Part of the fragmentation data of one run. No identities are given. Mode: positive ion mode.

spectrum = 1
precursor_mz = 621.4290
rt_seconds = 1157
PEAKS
1) (127.1096 m/z, 13)
2) (133.1018 m/z, 27)
3) (173.1304 m/z, 11)
4) (255.2090 m/z, 15)
5) (267.2112 m/z, 19)
6) (273.2180 m/z, 19)
7) (283.2024 m/z, 17)
8) (285.2212 m/z, 73)
9) (286.2250 m/z, 15)
10) (301.2161 m/z, 49)
11) (302.2183 m/z, 12)
12) (303.2274 m/z, 27)
13) (603.4380 m/z, 100)
14) (604.4367 m/z, 41)

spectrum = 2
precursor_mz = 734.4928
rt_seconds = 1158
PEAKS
1) (273.2133 m/z, 10)
2) (285.2186 m/z, 22)
3) (301.2181 m/z, 30)
4) (303.2254 m/z, 17)
5) (319.2243 m/z, 17)
6) (603.4354 m/z, 43)
7) (604.4330 m/z, 36)
8) (619.4433 m/z, 12)
9) (620.4310 m/z, 11)
10) (621.4452 m/z, 100)
11) (622.4542 m/z, 52)
12) (623.4478 m/z, 13)
13) (637.4324 m/z, 21)
14) (638.4442 m/z, 10)

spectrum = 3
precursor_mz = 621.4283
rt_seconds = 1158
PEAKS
1) (127.1121 m/z, 21)
2) (133.0996 m/z, 29)
3) (173.1309 m/z, 15)
4) (245.1521 m/z, 14)
5) (255.2101 m/z, 17)
6) (267.2083 m/z, 12)
7) (273.2265 m/z, 12)
8) (283.2010 m/z, 15)
9) (285.2207 m/z, 86)
10) (286.2264 m/z, 15)
11) (301.2150 m/z, 66)
12) (303.2346 m/z, 28)
13) (603.4446 m/z, 100)
14) (604.4338 m/z, 36)

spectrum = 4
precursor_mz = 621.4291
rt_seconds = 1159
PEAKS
1) (133.1028 m/z, 27)
2) (173.1289 m/z, 20)
3) (255.2109 m/z, 28)
4) (267.2128 m/z, 16)
5) (273.2158 m/z, 23)
6) (285.2209 m/z, 82)
7) (286.2240 m/z, 18)
8) (301.2167 m/z, 58)
9) (302.2107 m/z, 21)
10) (303.2308 m/z, 26)
11) (603.4410 m/z, 100)
12) (604.4402 m/z, 42)
13) (605.4297 m/z, 14)
14) (621.4371 m/z, 19)

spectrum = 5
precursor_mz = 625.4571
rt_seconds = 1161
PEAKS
1) (81.0684 m/z, 8)
2) (127.1087 m/z, 18)
3) (133.1022 m/z, 13)
4) (207.2059 m/z, 6)
5) (273.2195 m/z, 24)
6) (283.2147 m/z, 8)
7) (287.2400 m/z, 10)
8) (289.2494 m/z, 100)
9) (290.2594 m/z, 12)
10) (301.2137 m/z, 70)
11) (302.2150 m/z, 23)
12) (319.2325 m/z, 19)
13) (328.3553 m/z, 8)
14) (607.4608 m/z, 15)

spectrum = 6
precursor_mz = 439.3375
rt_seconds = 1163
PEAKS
1) (81.0687 m/z, 29)
2) (95.0839 m/z, 39)
3) (109.1005 m/z, 31)
4) (123.1177 m/z, 44)
5) (135.1091 m/z, 9)
6) (137.1313 m/z, 100)
7) (138.1391 m/z, 11)
8) (173.1333 m/z, 9)
9) (179.1764 m/z, 9)
10) (199.1501 m/z, 9)
11) (201.1671 m/z, 11)
12) (213.1533 m/z, 9)
13) (269.2319 m/z, 10)
14) (393.3557 m/z, 14)

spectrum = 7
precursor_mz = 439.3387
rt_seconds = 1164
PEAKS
1) (81.0693 m/z, 32)
2) (83.0836 m/z, 9)
3) (95.0840 m/z, 36)
4) (109.0982 m/z, 28)
5) (123.1158 m/z, 35)
6) (135.1146 m/z, 12)
7) (137.1327 m/z, 100)
8) (138.1332 m/z, 14)
9) (185.1305 m/z, 8)
10) (213.1599 m/z, 10)
11) (215.1753 m/z, 15)
12) (255.2112 m/z, 9)
13) (259.1637 m/z, 13)
14) (393.3532 m/z, 21)

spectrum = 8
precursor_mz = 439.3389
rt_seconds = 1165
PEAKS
1) (81.0693 m/z, 40)
2) (95.0857 m/z, 47)
3) (109.0997 m/z, 25)
4) (121.0998 m/z, 11)
5) (123.1173 m/z, 36)
6) (135.1187 m/z, 12)
7) (137.1318 m/z, 100)
8) (138.1324 m/z, 23)
9) (175.1490 m/z, 12)
10) (179.1766 m/z, 14)
11) (201.1699 m/z, 12)
12) (205.1888 m/z, 11)
13) (215.1753 m/z, 12)
14) (219.1351 m/z, 17)

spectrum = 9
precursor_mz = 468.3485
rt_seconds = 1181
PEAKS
1) (95.0846 m/z, 8)
2) (109.0968 m/z, 5)
3) (115.0719 m/z, 5)
4) (133.0997 m/z, 32)
5) (147.1141 m/z, 7)
6) (173.1308 m/z, 10)
7) (187.1497 m/z, 5)
8) (195.1391 m/z, 5)
9) (207.1360 m/z, 5)
10) (229.1926 m/z, 7)
11) (257.1873 m/z, 17)
12) (285.2160 m/z, 7)
13) (303.2323 m/z, 100)
14) (304.2334 m/z, 25)

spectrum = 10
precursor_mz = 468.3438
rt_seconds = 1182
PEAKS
1) (95.0840 m/z, 7)
2) (133.0992 m/z, 25)
3) (135.1147 m/z, 8)
4) (147.1113 m/z, 4)
5) (173.1308 m/z, 4)
6) (189.1543 m/z, 4)
7) (207.1411 m/z, 5)
8) (209.1537 m/z, 4)
9) (229.1971 m/z, 5)
10) (257.1857 m/z, 20)
11) (257.2354 m/z, 5)
12) (258.1948 m/z, 4)
13) (303.2294 m/z, 100)
14) (304.2338 m/z, 18)

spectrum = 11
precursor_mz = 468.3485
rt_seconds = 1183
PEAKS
1) (95.0857 m/z, 5)
2) (133.0997 m/z, 20)
3) (136.1138 m/z, 5)
4) (147.1104 m/z, 8)
5) (161.1356 m/z, 4)
6) (173.1313 m/z, 4)
7) (187.1455 m/z, 5)
8) (229.1703 m/z, 6)
9) (229.1965 m/z, 8)
10) (257.1966 m/z, 11)
11) (258.1878 m/z, 5)
12) (285.2254 m/z, 4)
13) (303.2284 m/z, 100)
14) (304.2354 m/z, 22)

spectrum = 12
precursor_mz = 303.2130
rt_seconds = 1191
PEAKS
1) (81.0700 m/z, 20)
2) (93.0674 m/z, 10)
3) (95.0864 m/z, 22)
4) (105.0686 m/z, 30)
5) (107.0831 m/z, 10)
6) (109.1005 m/z, 17)
7) (119.0850 m/z, 13)
8) (121.0976 m/z, 18)
9) (133.1000 m/z, 100)
10) (145.1002 m/z, 11)
11) (147.1174 m/z, 9)
12) (149.1363 m/z, 10)
13) (173.1355 m/z, 14)
14) (187.1483 m/z, 9)

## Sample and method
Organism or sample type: Eremophila enata
Acquired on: micrOTOF-Q II
Study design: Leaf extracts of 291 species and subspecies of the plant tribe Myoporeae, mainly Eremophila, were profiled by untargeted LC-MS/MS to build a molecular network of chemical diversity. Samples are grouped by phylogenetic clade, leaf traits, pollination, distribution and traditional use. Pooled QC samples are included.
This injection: material: leaf extract; phylogenetic clade: h12; setting: eremean
Title: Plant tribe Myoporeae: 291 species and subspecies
